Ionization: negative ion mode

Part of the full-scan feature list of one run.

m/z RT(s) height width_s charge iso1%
156.898 1130 1.0e1 5 - -
137.007 1131 4.8e1 5 - -
162.895 1131 2.1e1 8 - -
183.016 1131 1.6e1 4 - -
218.877 1131 1.3e1 4 - -
210.947 1131 4.1e0 7 - -
319.787 1131 2.0e0 5 - -
427.782 1131 4.1e0 5 - -
566.720 1131 3.0e0 5 - -
582.744 1131 2.0e0 5 - -
117.930 1132 5.1e0 3 - -
527.699 1132 5.1e0 3 - -
118.941 1132 3.0e0 4 - -
553.719 1132 2.0e0 6 - -
152.900 1132 1.4e1 3 - -
118.990 1132 9.1e0 5 - -
233.893 1132 5.1e0 5 - -
573.700 1132 2.0e0 5 - -
150.912 1133 8.1e0 3 - -
206.919 1133 7.1e0 3 - -
182.957 1133 5.1e0 4 - -
353.873 1133 3.0e0 7 - -
134.986 1133 1.4e1 4 - -
158.892 1133 5.1e0 5 - -
129.884 1134 7.4e0 8 - -
136.909 1134 7.1e0 4 - -
117.933 1134 4.1e0 2 - -
130.889 1134 4.1e0 6 - -
161.891 1135 8.1e0 4 - -
100.935 1135 8.1e0 7 - -
100.957 1135 5.1e0 6 - -
134.863 1135 4.1e0 6 - -
352.853 1135 1.3e1 3 - -
572.678 1135 5.9e0 4 - -
217.858 1136 1.9e1 2 - -
162.895 1136 1.4e1 6 - -
175.876 1136 4.1e0 5 - -
488.708 1136 3.0e0 6 - -
476.731 1136 3.0e0 4 - -
145.939 1137 1.0e1 5 - -
206.975 1138 2.9e1 6 - -
116.929 1138 1.2e1 8 - -
128.933 1138 3.0e0 4 - -
136.869 1138 2.0e0 5 - -
150.915 1138 9.1e0 4 - -
548.697 1138 2.0e0 4 - -
352.857 1139 1.1e1 2 - -
467.764 1139 6.1e0 4 - -
650.664 1139 5.1e0 4 - -
568.711 1139 4.1e0 4 - -
699.682 1139 3.0e0 5 - -
136.907 1139 4.1e0 3 - -
469.779 1140 1.4e1 5 - -
210.953 1140 6.1e0 4 - -
476.797 1140 3.0e0 5 - -
187.885 1140 3.0e0 6 - -
179.927 1140 2.0e0 3 - -
162.981 1141 1.8e1 8 - -
218.871 1141 1.8e1 12 - -
105.936 1141 8.1e0 7 - -
376.786 1141 5.1e0 5 - -
145.933 1141 1.6e1 3 - -
100.937 1141 8.1e0 5 - -
115.922 1141 4.1e0 6 - -
190.925 1142 3.0e1 5 - -
164.897 1142 1.1e1 4 - -
156.897 1142 1.1e1 6 - -
210.948 1142 7.1e0 4 - -
171.881 1142 4.1e0 3 - -
159.899 1142 1.2e1 7 - -
307.849 1142 1.1e1 5 - -
161.909 1142 5.4e0 4 - -
206.969 1143 2.0e1 4 - -
118.993 1143 1.3e1 4 - -
112.986 1143 4.1e0 4 - -
173.870 1143 2.2e1 18 - -
160.897 1143 1.3e1 2 - -
152.897 1143 1.3e1 3 - -
280.813 1143 2.0e0 4 - -
162.893 1144 2.2e1 7 - -
352.846 1144 1.4e1 7 - -
101.942 1144 6.2e0 5 - -
172.868 1144 5.1e0 5 - -
112.986 1144 4.1e0 4 - -
145.929 1144 1.5e1 3 - -
761.603 1145 2.0e0 4 - -
413.727 1145 2.0e0 4 - -
206.976 1145 2.1e1 3 - -
183.011 1145 1.6e1 5 - -
117.934 1145 6.1e0 6 - -
156.894 1146 9.1e0 4 - -
151.921 1146 4.1e0 6 - -
190.927 1146 2.6e1 11 - -
174.876 1146 9.1e0 7 - -
187.945 1146 3.0e0 4 - -
102.950 1147 4.0e1 27 - -
206.971 1147 2.4e1 5 - -
136.911 1147 6.7e0 3 - -
210.948 1147 5.1e0 4 - -
197.890 1147 2.0e0 4 - -
130.943 1148 4.1e0 6 - -
216.871 1148 3.0e0 4 - -
116.929 1149 1.7e1 10 - -
158.893 1149 6.1e0 6 - -
183.015 1149 1.5e1 6 - -
104.934 1150 3.9e0 4 - -
114.948 1150 4.1e0 4 - -
235.928 1151 7.1e0 4 - -
145.931 1151 1.0e1 3 - -
686.601 1151 3.0e0 5 - -
162.985 1152 1.5e1 7 - -
105.938 1152 6.8e0 6 - -
182.902 1152 4.1e0 3 - -
134.988 1152 1.9e1 5 - -
219.869 1152 4.1e0 5 - -
101.942 1153 5.6e0 7 - -
103.920 1154 1.6e1 4 - -
159.894 1154 1.2e1 18 - -
146.941 1154 2.2e1 9 - -
160.893 1154 1.6e1 8 - -
100.930 1154 5.2e0 8 - -
609.638 1155 4.1e0 3 - -
150.914 1155 7.1e0 4 - -
105.935 1155 4.1e0 2 - -
138.009 1155 4.1e0 4 - -
136.909 1156 5.1e0 2 - -
157.931 1156 3.0e0 5 - -
457.807 1156 3.0e0 5 - -
115.920 1157 5.1e0 13 - -
217.865 1157 1.5e1 6 - -
178.976 1158 1.3e1 10 - -
162.897 1158 1.4e1 8 - -
146.892 1158 5.8e0 4 - -
134.985 1159 1.7e1 10 - -
172.887 1159 5.1e0 5 - -
611.177 1159 3.0e0 5 - -
395.823 1159 5.1e0 3 - -
145.936 1160 1.1e1 9 - -
307.841 1160 9.1e0 5 - -
180.900 1160 8.1e0 4 - -
456.776 1160 4.1e0 4 - -
263.867 1161 1.6e1 5 - -
195.912 1161 6.1e0 5 - -
151.919 1162 5.1e0 4 - -
148.907 1162 3.0e0 4 - -
498.712 1162 2.0e0 5 - -
100.936 1164 6.1e0 6 - -
326.831 1164 2.0e0 4 - -
136.904 1165 6.1e0 5 - -
178.841 1165 5.1e0 6 - -
323.900 1165 4.1e0 2 - -
396.806 1165 2.0e0 5 - -
218.864 1165 9.1e0 10 - -
190.928 1166 2.2e1 3 - -
162.895 1166 1.6e1 3 - -
159.897 1166 1.1e1 4 - -
186.864 1167 3.0e0 5 - -
